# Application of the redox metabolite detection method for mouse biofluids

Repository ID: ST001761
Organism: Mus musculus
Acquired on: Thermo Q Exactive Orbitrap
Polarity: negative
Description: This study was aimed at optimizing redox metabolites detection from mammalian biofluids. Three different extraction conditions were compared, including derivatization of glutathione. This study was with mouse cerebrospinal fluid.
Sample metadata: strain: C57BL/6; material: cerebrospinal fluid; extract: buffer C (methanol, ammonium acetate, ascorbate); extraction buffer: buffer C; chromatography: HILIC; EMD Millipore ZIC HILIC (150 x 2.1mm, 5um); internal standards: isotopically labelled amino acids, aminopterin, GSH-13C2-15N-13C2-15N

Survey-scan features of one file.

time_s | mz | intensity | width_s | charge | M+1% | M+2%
150 | 156.943 | 4.1e4 | 20 | - | - | -
150 | 238.128 | 3.1e4 | 17 | - | - | -
150 | 261.134 | 2.4e4 | 12 | - | - | -
150 | 85.004 | 2.4e4 | 9 | - | - | -
150 | 139.077 | 2.2e4 | 14 | - | - | -
150 | 138.942 | 1.9e4 | 12 | - | - | -
150 | 108.022 | 1.9e4 | 8 | - | - | -
151 | 282.911 | 2.9e4 | 13 | - | - | -
151 | 310.878 | 2.9e4 | 18 | - | - | -
151 | 350.871 | 2.3e4 | 8 | - | - | -
151 | 144.976 | 2.2e4 | 17 | - | - | -
151 | 268.924 | 1.8e4 | 20 | - | - | -
153 | 147.030 | 1.5e5 | 38 | - | - | -
153 | 238.064 | 3.2e4 | 14 | - | - | -
153 | 121.041 | 3.0e4 | 32 | - | - | -
153 | 238.046 | 3.0e4 | 12 | - | - | -
153 | 187.061 | 2.7e4 | 72 | - | - | -
153 | 212.002 | 2.2e4 | 6 | - | - | -
153 | 151.051 | 2.1e4 | 24 | - | - | -
154 | 87.045 | 1.4e5 | 154 | - | - | -
154 | 131.071 | 3.5e4 | 32 | - | - | -
154 | 172.992 | 2.5e4 | 11 | - | - | -
154 | 125.900 | 2.2e4 | 6 | - | - | -
154 | 184.961 | 2.1e4 | 12 | - | - | -
154 | 215.093 | 2.0e4 | 8 | - | - | -
156 | 394.966 | 1.6e5 | 3 | - | - | -
156 | 171.012 | 8.0e4 | 14 | - | - | -
156 | 236.049 | 7.9e4 | 13 | - | - | -
156 | 298.943 | 4.7e4 | 4 | - | - | -
156 | 312.915 | 3.7e4 | 9 | - | - | -
156 | 180.034 | 3.4e4 | 27 | - | - | -
156 | 153.992 | 2.0e4 | 26 | - | - | -
156 | 359.892 | 1.8e4 | 5 | - | - | -
157 | 96.977 | 1.0e5 | 18 | - | - | -
159 | 136.017 | 5.0e4 | 12 | - | - | -
159 | 213.016 | 1.8e4 | 42 | - | - | -
160 | 199.098 | 3.1e4 | 122 | - | - | -
160 | 123.009 | 2.5e4 | 47 | - | - | -
160 | 170.119 | 2.2e4 | 14 | - | - | -
160 | 105.056 | 2.0e4 | 20 | - | - | -
160 | 86.025 | 1.8e4 | 18 | - | - | -
160 | 292.192 | 1.8e4 | 19 | - | - | -
160 | 143.035 | 1.8e4 | 8 | - | - | -
162 | 149.001 | 1.6e5 | 12 | - | - | -
162 | 394.966 | 1.0e5 | 3 | - | - | -
165 | 93.019 | 4.0e4 | 72 | - | - | -
165 | 194.940 | 2.5e4 | 21 | - | - | -
165 | 166.044 | 2.1e4 | 17 | - | - | -
168 | 298.943 | 3.8e4 | 4 | - | - | -
168 | 257.981 | 2.1e4 | 2 | - | - | -
168 | 336.899 | 1.8e4 | 3 | - | - | -
169 | 124.040 | 3.0e4 | 47 | - | - | -
169 | 188.986 | 2.3e4 | 11 | - | - | -
169 | 141.056 | 2.0e4 | 59 | - | - | -
172 | 83.014 | 1.4e5 | 12 | - | - | -
172 | 96.977 | 1.0e5 | 38 | - | - | -
172 | 173.082 | 2.8e4 | 60 | - | - | -
172 | 88.988 | 2.4e4 | 21 | - | - | -
174 | 127.040 | 2.8e4 | 60 | - | - | -
174 | 170.082 | 2.2e4 | 53 | - | - | -
174 | 96.009 | 1.8e4 | 11 | - | - | -
175 | 157.051 | 2.8e4 | 62 | - | - | -
175 | 144.030 | 2.0e4 | 14 | - | - | -
175 | 381.374 | 1.8e4 | 5 | - | - | -
177 | 191.108 | 2.4e4 | 32 | - | - | -
177 | 159.103 | 2.3e4 | 33 | - | - | -
177 | 184.961 | 2.2e4 | 29 | - | - | -
178 | 125.024 | 3.4e4 | 30 | - | - | -
178 | 138.942 | 1.9e4 | 11 | - | - | -
178 | 112.999 | 1.9e4 | 44 | - | - | -
180 | 220.147 | 3.9e4 | 13 | - | - | -
180 | 183.139 | 2.4e4 | 9 | - | - | -
180 | 227.129 | 2.0e4 | 3 | - | - | -
181 | 257.981 | 3.1e4 | 5 | - | - | -
181 | 306.986 | 2.3e4 | 3 | - | - | -
181 | 132.930 | 3.1e4 | 100 | - | - | -
181 | 287.041 | 2.9e4 | 12 | - | - | -
181 | 298.943 | 2.7e4 | 4 | - | - | -
181 | 165.997 | 2.2e4 | 57 | - | - | -
181 | 262.153 | 2.2e4 | 17 | - | - | -
183 | 130.931 | 9.0e4 | 75 | - | - | -
183 | 116.935 | 4.4e4 | 24 | - | - | -
183 | 198.005 | 2.7e4 | 12 | - | - | -
183 | 144.976 | 2.4e4 | 66 | - | - | -
183 | 157.014 | 2.2e4 | 9 | - | - | -
183 | 297.280 | 2.0e4 | 17 | - | - | -
183 | 165.056 | 1.8e4 | 14 | - | - | -
183 | 219.940 | 1.8e4 | 18 | - | - | -
184 | 169.087 | 3.2e4 | 12 | - | - | -
184 | 167.058 | 1.9e4 | 15 | - | - | -
186 | 236.979 | 1.8e4 | 9 | - | - | -
189 | 85.030 | 1.2e5 | 17 | - | - | -
189 | 114.936 | 7.9e4 | 97 | - | - | -
189 | 123.902 | 7.3e4 | 74 | - | - | -
189 | 105.936 | 5.1e4 | 38 | - | - | -
189 | 205.035 | 5.0e4 | 18 | - | - | -
189 | 334.896 | 4.0e4 | 71 | - | - | -
189 | 134.865 | 2.5e4 | 23 | - | - | -
189 | 166.066 | 2.0e4 | 21 | - | - | -
189 | 221.119 | 1.9e4 | 5 | - | - | -
189 | 173.046 | 1.8e4 | 9 | - | - | -
190 | 394.966 | 4.1e4 | 6 | - | - | -
190 | 147.030 | 1.7e5 | 75 | - | - | -
190 | 117.056 | 1.1e5 | 24 | - | - | -
190 | 161.046 | 8.2e4 | 20 | - | - | -
190 | 125.036 | 6.8e4 | 15 | - | - | -
190 | 169.087 | 4.6e4 | 18 | - | - | -
190 | 107.934 | 2.5e4 | 27 | - | - | -
190 | 222.915 | 2.2e4 | 6 | - | - | -
190 | 233.191 | 1.9e4 | 11 | - | - | -
190 | 163.040 | 1.8e4 | 11 | - | - | -
192 | 186.114 | 7.6e4 | 20 | - | - | -
192 | 118.041 | 6.9e4 | 498 | - | - | -
193 | 121.041 | 4.0e4 | 18 | - | - | -
193 | 221.182 | 2.5e4 | 10 | - | - | -
195 | 199.098 | 3.4e4 | 33 | - | - | -
195 | 105.056 | 2.9e4 | 30 | - | - | -
195 | 123.056 | 2.1e4 | 15 | - | - | -
195 | 167.038 | 1.8e4 | 23 | - | - | -
195 | 116.072 | 1.8e4 | 23 | - | - | -
198 | 394.966 | 7.8e4 | 4 | - | - | -
198 | 257.030 | 2.9e4 | 14 | - | - | -
198 | 213.012 | 2.3e4 | 9 | - | - | -
198 | 94.984 | 2.3e4 | 8 | - | - | -
198 | 125.097 | 2.2e4 | 35 | - | - | -
198 | 299.044 | 2.2e4 | 7 | - | - | -
198 | 123.009 | 2.0e4 | 20 | - | - | -
198 | 149.061 | 2.0e4 | 32 | - | - | -
199 | 400.869 | 2.5e4 | 31 | - | - | -
199 | 125.900 | 2.4e4 | 12 | - | - | -
199 | 138.056 | 2.1e4 | 35 | - | - | -
201 | 162.960 | 9.4e4 | 217 | - | - | -
201 | 77.970 | 1.9e4 | 6 | - | - | -
201 | 358.881 | 1.8e4 | 3 | - | - | -
202 | 139.077 | 4.8e4 | 17 | - | - | -
202 | 168.013 | 2.1e4 | 35 | - | - | -
204 | 74.991 | 7.6e4 | 228 | - | - | -
204 | 151.051 | 2.8e4 | 42 | - | - | -
204 | 163.077 | 2.2e4 | 32 | - | - | -
204 | 212.075 | 2.0e4 | 27 | - | - | -
205 | 180.989 | 3.0e4 | 20 | - | - | -
207 | 184.070 | 4.1e4 | 12 | - | - | -
207 | 145.087 | 2.0e4 | 39 | - | - | -
208 | 113.036 | 4.5e4 | 18 | - | - | -
208 | 112.040 | 2.4e4 | 53 | - | - | -
208 | 88.988 | 2.2e4 | 35 | - | - | -
210 | 103.004 | 2.6e4 | 14 | - | - | -
210 | 112.999 | 2.2e4 | 51 | - | - | -
210 | 203.020 | 2.0e4 | 17 | - | - | -
210 | 166.015 | 2.0e4 | 50 | - | - | -
210 | 166.066 | 1.9e4 | 18 | - | - | -
213 | 159.066 | 3.6e4 | 32 | - | - | -
213 | 187.061 | 2.5e4 | 29 | - | - | -
213 | 212.002 | 2.4e4 | 23 | - | - | -
214 | 137.036 | 1.7e5 | 20 | - | - | -
214 | 169.087 | 3.6e4 | 9 | - | - | -
214 | 221.182 | 2.7e4 | 5 | - | - | -
214 | 143.035 | 2.3e4 | 57 | - | - | -
214 | 140.035 | 2.3e4 | 12 | - | - | -
214 | 267.144 | 1.9e4 | 21 | - | - | -
216 | 132.868 | 5.2e4 | 30 | - | - | -
216 | 149.995 | 3.6e4 | 38 | - | - | -
216 | 129.031 | 2.7e4 | 17 | - | - | -
216 | 93.019 | 2.6e4 | 6 | - | - | -
216 | 229.035 | 2.5e4 | 12 | - | - | -
216 | 125.900 | 2.4e4 | 11 | - | - | -
216 | 236.096 | 2.3e4 | 3 | - | - | -
216 | 306.985 | 2.0e4 | 5 | - | - | -
217 | 133.992 | 4.6e4 | 17 | - | - | -
217 | 134.865 | 2.6e4 | 17 | - | - | -
217 | 341.115 | 1.9e4 | 5 | - | - | -
217 | 96.009 | 1.9e4 | 57 | - | - | -
217 | 152.986 | 1.8e4 | 12 | - | - | -
219 | 145.051 | 9.9e4 | 32 | - | - | -
219 | 185.118 | 3.6e4 | 33 | - | - | -
219 | 227.129 | 2.0e4 | 14 | - | - | -
219 | 168.999 | 1.8e4 | 24 | - | - | -
220 | 194.940 | 2.8e4 | 66 | - | - | -
220 | 151.077 | 2.7e4 | 39 | - | - | -
220 | 116.035 | 2.3e4 | 24 | - | - | -
220 | 173.958 | 2.3e4 | 15 | - | - | -
220 | 159.103 | 2.2e4 | 20 | - | - | -
220 | 213.016 | 1.9e4 | 15 | - | - | -
222 | 185.009 | 7.1e4 | 20 | - | - | -
222 | 169.087 | 3.1e4 | 11 | - | - | -
222 | 244.985 | 2.8e4 | 6 | - | - | -
222 | 233.191 | 2.0e4 | 6 | - | - | -
222 | 199.000 | 1.9e4 | 33 | - | - | -
223 | 127.004 | 6.6e4 | 29 | - | - | -
223 | 138.942 | 2.1e4 | 26 | - | - | -
225 | 111.020 | 7.7e4 | 39 | - | - | -
227 | 93.019 | 3.4e4 | 12 | - | - | -
227 | 197.958 | 2.1e4 | 26 | - | - | -
228 | 161.046 | 3.4e4 | 29 | - | - | -
228 | 307.264 | 2.3e4 | 5 | - | - | -
228 | 94.977 | 2.2e4 | 9 | - | - | -
228 | 167.038 | 2.1e4 | 27 | - | - | -
230 | 169.087 | 3.7e4 | 14 | - | - | -
230 | 136.033 | 1.8e4 | 8 | - | - | -
231 | 257.981 | 6.2e4 | 15 | 1 | 11 | -
